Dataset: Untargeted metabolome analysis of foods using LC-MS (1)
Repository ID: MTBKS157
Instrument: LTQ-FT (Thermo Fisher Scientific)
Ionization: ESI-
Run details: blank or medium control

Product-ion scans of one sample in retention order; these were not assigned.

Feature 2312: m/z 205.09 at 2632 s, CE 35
mz,intensity
187.04,999

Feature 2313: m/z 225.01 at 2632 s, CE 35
mz,intensity
224.98,24
208.96,885
207.10,999

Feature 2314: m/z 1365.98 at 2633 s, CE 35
mz,intensity
1105.98,999

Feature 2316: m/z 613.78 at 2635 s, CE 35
mz,intensity
613.99,67
603.91,329
595.29,453
592.81,186
590.51,142
579.74,270
577.84,348
576.93,266
572.88,277
570.34,59
568.11,478
567.18,999
557.08,106
553.72,195
545.86,95
540.79,330
538.88,78
527.80,736
526.14,92
523.62,72
505.85,101
498.63,119
432.71,83
367.42,143

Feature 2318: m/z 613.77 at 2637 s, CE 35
mz,intensity
607.83,100
604.16,274
595.77,97
594.98,372
591.84,999
583.10,86
581.43,307
571.02,330
569.66,122
567.92,249
566.85,268
564.51,330
551.51,177
545.12,74
541.86,149
528.84,268
527.09,109
508.94,308
475.13,210
347.08,104
290.18,114
264.29,69

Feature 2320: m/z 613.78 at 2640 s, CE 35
mz,intensity
604.98,175
598.78,85
597.32,625
596.16,599
595.47,484
591.50,397
585.14,121
576.55,50
571.40,104
570.02,218
569.00,258
568.00,999
557.03,212
552.51,255
546.92,290
546.18,150
539.91,100
517.99,212
440.17,336
426.37,94
390.81,187
269.16,126

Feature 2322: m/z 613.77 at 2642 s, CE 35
mz,intensity
595.92,663
595.27,999
590.26,88
581.45,326
576.37,212
567.52,176
566.57,683
548.98,440
537.30,187
479.86,141
477.86,116
377.42,442
348.12,281

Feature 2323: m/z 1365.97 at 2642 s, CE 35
mz,intensity
1320.55,676
1235.66,906
1206.18,747
780.30,924
580.35,999

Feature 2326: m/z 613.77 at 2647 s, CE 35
mz,intensity
603.95,57
596.21,237
595.33,756
592.64,101
591.32,231
586.75,102
577.80,916
569.47,444
568.16,280
567.18,999
555.16,111
552.03,102
550.95,333
546.91,531
539.90,81
533.98,81
443.40,138

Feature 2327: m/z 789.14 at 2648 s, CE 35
mz,intensity
770.03,96
767.10,476
757.38,88
752.39,252
743.62,637
742.84,660
741.11,279
725.18,120
711.05,218
692.86,999
675.06,295

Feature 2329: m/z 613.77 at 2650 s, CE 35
mz,intensity
596.98,257
596.04,940
595.00,670
590.85,156
587.62,289
584.49,999
578.01,445
570.13,429
567.03,649
550.31,82
544.94,157
523.64,845
521.34,164
517.70,298
502.91,200
460.79,109
376.01,175
339.10,125
243.39,109

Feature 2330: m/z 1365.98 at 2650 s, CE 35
mz,intensity
1344.52,999
1057.01,605

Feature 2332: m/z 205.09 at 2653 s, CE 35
mz,intensity
187.04,999

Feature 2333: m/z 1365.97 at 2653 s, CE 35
mz,intensity
1275.79,999

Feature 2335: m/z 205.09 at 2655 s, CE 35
mz,intensity
187.09,999

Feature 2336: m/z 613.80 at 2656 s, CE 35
mz,intensity
596.98,283
596.09,999
595.18,439
594.27,62
590.67,410
583.80,88
581.40,106
571.02,326
570.20,50
568.10,232
567.05,345
554.40,333
549.98,188
545.15,380
542.12,143
537.59,554
529.64,164
525.98,221
522.66,198
521.14,75
520.26,285
485.00,251
467.00,245
450.05,163
314.75,90
187.36,251

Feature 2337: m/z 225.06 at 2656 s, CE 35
mz,intensity
208.99,163
207.03,999

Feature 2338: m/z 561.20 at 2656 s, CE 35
mz,intensity
552.01,455
542.93,999
530.08,246
517.35,113
514.96,435
229.10,71

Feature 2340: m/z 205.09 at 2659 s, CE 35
mz,intensity
189.07,28
187.04,999

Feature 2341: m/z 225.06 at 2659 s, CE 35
mz,intensity
208.98,161
207.12,999

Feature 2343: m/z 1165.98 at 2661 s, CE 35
mz,intensity
1147.85,263
1119.67,128
1073.28,294
1006.19,999
1005.52,760
996.91,276
906.08,171

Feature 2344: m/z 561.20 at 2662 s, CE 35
mz,intensity
560.83,125
552.25,74
544.98,144
544.23,142
542.88,554
541.87,209
537.74,212
532.77,30
531.30,62
525.31,51
522.77,238
517.14,150
516.27,39
515.06,999
498.98,115
493.64,78
493.02,39
488.06,71
465.09,91
455.94,29
440.27,36
439.24,168
429.18,42
355.02,88
354.26,27
286.72,122

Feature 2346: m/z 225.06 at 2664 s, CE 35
mz,intensity
208.94,90
207.10,999
179.03,46

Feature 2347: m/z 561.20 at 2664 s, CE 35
mz,intensity
561.11,51
544.03,646
543.07,999
541.06,100
538.00,145
529.85,77
525.44,390
516.73,169
515.91,177
515.07,736
514.32,72
485.90,95
473.30,222
472.61,170
471.11,30
453.37,170
445.26,51
373.08,81
369.15,100

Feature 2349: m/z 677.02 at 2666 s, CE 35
mz,intensity
676.76,62
658.93,999
653.71,199
645.24,819
641.30,138
632.57,275
630.87,773
613.92,490
602.73,642
547.46,374
535.53,476
420.25,162

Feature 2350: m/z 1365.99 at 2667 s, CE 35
mz,intensity
1206.15,999
1106.10,725

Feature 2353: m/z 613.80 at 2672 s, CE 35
mz,intensity
595.90,999
595.11,943
593.13,374
591.89,136
586.44,105
575.82,155
575.07,142
572.16,90
570.60,350
569.52,425
567.10,401
554.32,382
526.97,226
520.22,465
517.14,540
468.05,216
462.95,389
440.93,368
423.52,196
414.05,372
397.09,98
373.68,226
287.24,233

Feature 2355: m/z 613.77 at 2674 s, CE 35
mz,intensity
613.76,376
604.63,802
597.06,237
595.86,946
595.00,827
591.03,197
578.19,135
577.11,142
576.15,95
567.76,999
566.82,857
559.85,95
548.15,258
546.07,336
545.15,480
522.99,255
519.78,213
496.20,549
493.81,111
482.08,251
444.25,174
440.35,159
424.11,229
394.41,197
366.23,306
243.18,245

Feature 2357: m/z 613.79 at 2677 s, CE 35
mz,intensity
613.78,128
605.02,250
595.54,629
594.23,294
581.44,999
570.18,410
569.36,355
568.03,291
566.81,155
545.96,297
545.03,564
540.99,172
534.00,123
526.20,127
525.42,141
518.20,304
510.04,203
497.93,133
414.02,254
386.05,291
335.95,260
224.04,45

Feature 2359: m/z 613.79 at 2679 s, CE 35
mz,intensity
601.59,753
598.90,70
594.91,385
590.40,282
571.30,161
569.95,402
568.07,999
567.41,734
555.87,317
552.41,396
551.07,105
550.46,127
546.10,76
523.90,89
517.10,369
498.99,165
497.25,260
422.50,58
403.18,64
379.29,53
367.35,93
301.47,538
204.77,52

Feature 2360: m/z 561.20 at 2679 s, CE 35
mz,intensity
552.48,529
551.54,737
544.08,225
543.11,929
542.28,454
525.55,95
522.85,37
515.90,319
514.78,999
508.92,300
499.15,86
481.17,146
371.33,183
263.32,75

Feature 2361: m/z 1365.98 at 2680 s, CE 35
mz,intensity
1297.30,330
1252.01,999
1205.92,157

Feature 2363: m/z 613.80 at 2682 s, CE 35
mz,intensity
605.05,337
604.13,429
599.07,75
597.99,253
596.57,45
595.61,999
594.75,449
593.37,90
591.12,107
585.98,74
570.10,90
568.17,405
566.78,285
557.14,296
556.03,196
554.37,175
542.04,128
536.69,222
523.51,120
519.52,375
518.05,159
499.87,162
494.01,290
468.11,78
447.31,156
442.54,158
411.00,57
314.85,36

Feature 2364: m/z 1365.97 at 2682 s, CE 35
mz,intensity
1307.67,256
1206.18,999

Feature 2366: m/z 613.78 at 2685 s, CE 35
mz,intensity
611.90,253
596.99,728
595.66,50
591.49,999
590.69,220
580.74,229
577.94,297
571.04,66
569.95,273
567.37,294
564.97,256
558.11,78
554.40,127
552.16,79
540.33,316
525.90,58
524.75,110
518.07,52
498.91,124
425.45,165
357.79,553

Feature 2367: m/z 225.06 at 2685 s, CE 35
mz,intensity
209.06,69
207.03,999
181.09,26

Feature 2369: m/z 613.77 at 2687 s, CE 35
mz,intensity
596.99,448
595.77,593
595.00,999
592.33,759
590.61,461
587.20,391
585.82,190
584.08,141
581.44,187
575.79,180
569.72,407
567.97,447
566.80,218
542.55,386
527.23,196
524.12,58
520.94,673
508.00,129
504.53,391
492.02,321
465.94,104
442.92,110
439.12,173
309.21,193
269.26,90

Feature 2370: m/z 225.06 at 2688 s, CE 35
mz,intensity
209.00,81
207.04,999

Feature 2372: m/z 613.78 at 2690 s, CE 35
mz,intensity
596.35,452
595.19,999
593.07,745
590.91,541
585.54,203
572.21,252
569.53,169
567.29,865
557.07,428
553.95,135
549.91,208
526.19,168
454.20,194

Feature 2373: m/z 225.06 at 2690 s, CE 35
mz,intensity
209.03,77
207.01,999
180.89,26
